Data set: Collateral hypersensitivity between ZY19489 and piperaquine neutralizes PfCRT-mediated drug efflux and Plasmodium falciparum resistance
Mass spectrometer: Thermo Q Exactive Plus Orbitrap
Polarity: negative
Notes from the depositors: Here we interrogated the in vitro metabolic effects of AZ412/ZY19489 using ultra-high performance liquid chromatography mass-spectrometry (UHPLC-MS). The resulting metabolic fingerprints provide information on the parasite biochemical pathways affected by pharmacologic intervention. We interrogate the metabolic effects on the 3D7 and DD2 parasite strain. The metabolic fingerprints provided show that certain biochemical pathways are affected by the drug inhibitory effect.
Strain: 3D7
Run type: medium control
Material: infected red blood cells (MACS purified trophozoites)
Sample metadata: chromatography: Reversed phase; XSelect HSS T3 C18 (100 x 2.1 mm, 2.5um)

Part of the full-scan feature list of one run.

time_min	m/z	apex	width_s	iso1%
19.54	404.240	1.9e5	4	-
19.54	501.277	1.8e5	5	-
19.54	723.566	1.5e5	4	44
19.54	688.492	1.2e5	4	-
19.54	699.536	1.1e5	5	-
19.54	360.214	1.0e5	11	-
19.54	665.524	9.3e4	2	-
19.54	694.575	9.1e4	3	-
19.54	545.284	9.0e4	5	-
19.54	649.554	8.4e4	5	-
19.55	357.277	4.8e5	6	18
19.55	405.235	2.7e5	5	30
19.55	463.249	2.7e5	5	-
19.55	576.403	2.6e5	4	30
19.55	666.471	2.2e5	5	45
19.55	757.511	2.1e5	4	45
19.55	543.225	2.1e5	4	-
19.55	471.293	1.9e5	5	-
19.55	716.557	1.7e5	4	44
19.55	690.508	1.6e5	4	-
19.55	668.487	1.6e5	4	44
19.55	430.256	1.4e5	5	-
19.55	386.328	1.3e5	6	-
19.55	544.288	1.2e5	5	-
19.55	648.461	1.1e5	5	-
19.55	565.207	1.0e5	5	-
19.55	721.550	9.3e4	3	-
19.55	507.256	9.3e4	5	-
19.55	402.340	9.2e4	5	-
19.55	718.503	9.0e4	4	-
19.55	663.471	9.0e4	6	-
19.55	487.301	7.7e4	4	-
19.56	295.240	7.5e5	6	23
19.56	716.487	6.5e5	3	49
19.56	320.224	6.0e5	7	19
19.56	344.224	5.3e5	7	30
19.56	662.585	5.0e5	4	41
19.56	449.264	4.5e5	6	26
19.56	425.220	2.8e5	5	20
19.56	667.503	2.5e5	5	41
19.56	467.186	2.0e5	5	-
19.56	336.291	2.0e5	5	-
19.56	652.492	1.9e5	5	-
19.56	410.340	1.9e5	6	-
19.56	500.281	1.4e5	5	-
19.56	636.461	1.2e5	6	-
19.56	624.461	1.0e5	3	-
19.56	675.533	9.6e4	4	-
19.56	568.434	9.6e4	4	-
19.56	634.482	9.5e4	6	-
19.56	593.528	9.0e4	5	-
19.56	429.278	8.7e4	5	-
19.56	604.447	7.4e4	4	-
19.56	465.238	7.1e4	3	-
19.56	719.534	7.1e4	4	-
19.56	435.250	6.6e4	24	-
19.56	377.209	6.4e4	3	-
19.57	324.219	7.2e5	7	20
19.57	703.540	3.3e5	5	47
19.57	260.187	2.0e5	5	-
19.57	331.216	1.9e5	7	-
19.57	470.397	1.8e5	11	-
19.57	333.232	1.7e5	6	-
19.57	376.250	8.6e4	17	-
19.57	411.251	8.4e4	52	-
19.57	359.220	7.3e4	18	-
19.57	292.169	6.3e4	3	-
19.58	263.129	7.0e5	7	15
19.58	360.196	7.1e4	20	-
19.59	430.301	6.4e4	6	-
19.60	263.213	2.4e5	5	-
19.60	313.214	2.4e5	50	-
19.60	429.326	1.4e5	6	-
19.60	304.192	1.4e5	7	-
19.60	325.203	8.2e4	13	-
19.60	316.193	6.6e4	13	-
19.60	298.239	6.3e4	15	-
19.61	348.219	4.6e5	9	20
19.61	453.371	4.6e5	6	31
19.61	323.235	3.3e5	7	-
19.61	262.182	1.9e5	12	-
19.61	367.304	1.6e5	4	-
19.61	395.256	1.6e5	64	-
19.61	384.276	1.4e5	6	-
19.61	393.349	1.3e5	6	-
19.61	301.250	1.3e5	7	-
19.61	361.209	1.2e5	6	-
19.61	636.533	1.2e5	7	-
19.61	392.318	7.2e4	6	-
19.62	280.180	2.6e5	5	-
19.62	405.259	6.6e4	6	-
19.63	355.225	3.7e5	8	20
19.63	359.212	3.6e5	6	-
19.63	374.217	1.4e5	6	-
19.63	578.418	1.4e5	5	-
19.63	374.267	1.1e5	6	-
19.63	536.371	9.3e4	5	-
19.63	336.215	8.8e4	19	-
19.63	404.228	7.8e4	8	-
19.64	435.287	6.7e5	6	24
19.64	294.208	2.6e5	37	20
19.64	355.298	2.6e5	7	22
19.64	331.180	2.2e5	9	-
19.64	279.161	1.2e5	5	-
19.64	404.246	1.1e5	13	-
19.64	386.275	7.8e4	26	-
19.64	410.275	6.7e4	9	-
19.64	333.177	6.4e4	7	-
19.64	400.291	6.3e4	6	-
19.64	414.287	6.3e4	17	-
19.65	349.250	4.5e5	9	23
19.65	286.203	2.6e5	5	-
19.65	257.176	1.3e5	5	-
19.65	258.172	6.8e4	5	-
19.66	396.240	1.8e5	34	-
19.66	316.229	1.4e5	6	-
19.66	526.496	8.9e4	5	-
19.66	258.208	8.9e4	8	-
19.66	437.267	7.7e4	67	-
19.66	431.293	6.4e4	11	-
19.67	335.212	6.4e5	16	-
19.67	371.256	3.3e5	17	19
19.67	385.227	3.1e5	9	21
19.67	373.235	1.9e5	7	-
19.67	347.211	1.5e5	9	-
19.67	372.196	1.4e5	7	-
19.67	494.397	1.2e5	5	-
19.67	440.264	1.1e5	6	-
19.67	333.123	1.0e5	3	-
19.67	250.153	9.9e4	4	-
19.67	471.264	6.4e4	5	-
19.67	337.222	6.2e4	10	-
19.67	457.402	3.9e5	6	27
19.67	311.235	2.0e5	17	-
19.67	433.357	1.9e5	6	-
19.67	318.229	1.5e5	6	-
19.67	428.185	7.7e4	3	-
19.67	357.229	7.0e4	7	-
19.67	293.224	7.0e4	6	-
19.68	392.209	3.0e5	5	21
19.68	256.229	2.5e5	5	-
19.68	322.240	2.0e5	16	-
19.68	415.355	8.2e4	13	-
19.68	388.234	6.7e4	7	-
19.69	292.206	3.1e5	5	-
19.69	285.127	1.9e5	5	-
19.69	523.340	6.2e4	4	-
19.70	292.193	5.4e5	6	18
19.70	364.250	4.5e5	9	20
19.70	336.219	2.5e5	30	-
19.70	361.227	2.1e5	9	-
19.70	337.209	2.0e5	17	-
19.70	305.209	2.0e5	5	-
19.70	328.169	1.7e5	5	-
19.70	323.271	1.6e5	6	-
19.70	425.267	1.3e5	44	-
19.70	365.222	1.3e5	4	-
19.70	447.337	1.1e5	7	-
19.70	354.240	1.0e5	5	-
19.70	376.214	9.3e4	62	-
19.70	294.219	8.4e4	4	-
19.70	478.318	8.4e4	5	-
19.70	265.145	8.1e4	3	-
19.70	400.190	7.9e4	10	-
19.70	423.251	7.9e4	40	-
19.70	281.164	7.5e4	3	-
19.70	358.239	7.2e4	3	-
19.70	416.303	7.0e4	3	-
19.70	368.201	6.4e4	7	-
19.70	388.209	6.3e4	6	-
19.70	363.224	6.2e4	5	-
19.71	316.169	7.0e5	5	16
19.71	471.381	2.2e5	7	28
19.71	385.308	2.1e5	9	-
19.71	418.261	1.2e5	41	-
19.71	394.217	1.0e5	5	-
19.71	452.339	1.0e5	15	-
19.71	457.366	7.2e4	15	-
19.71	435.271	7.1e4	2	-
19.71	339.303	6.5e4	10	-
19.71	338.173	6.3e4	3	-
19.71	362.212	6.3e4	12	-
19.72	359.256	6.9e5	9	21
19.72	275.187	5.4e5	5	17
19.72	395.245	2.7e5	5	-
19.72	307.204	1.5e5	5	-
19.72	413.267	1.2e5	36	-
19.72	419.233	1.2e5	10	-
19.72	401.222	1.1e5	43	-
19.72	362.246	1.0e5	6	-
19.72	276.197	7.4e4	5	-
19.72	392.318	6.8e4	5	-
19.73	251.153	5.9e5	5	14
19.73	473.219	2.2e5	5	23
19.73	296.224	1.5e5	9	-
19.73	431.313	1.1e5	17	-
19.73	428.266	8.9e4	24	-
19.73	431.222	8.3e4	3	-
19.73	344.201	7.5e4	7	-
19.74	384.240	2.7e5	7	-
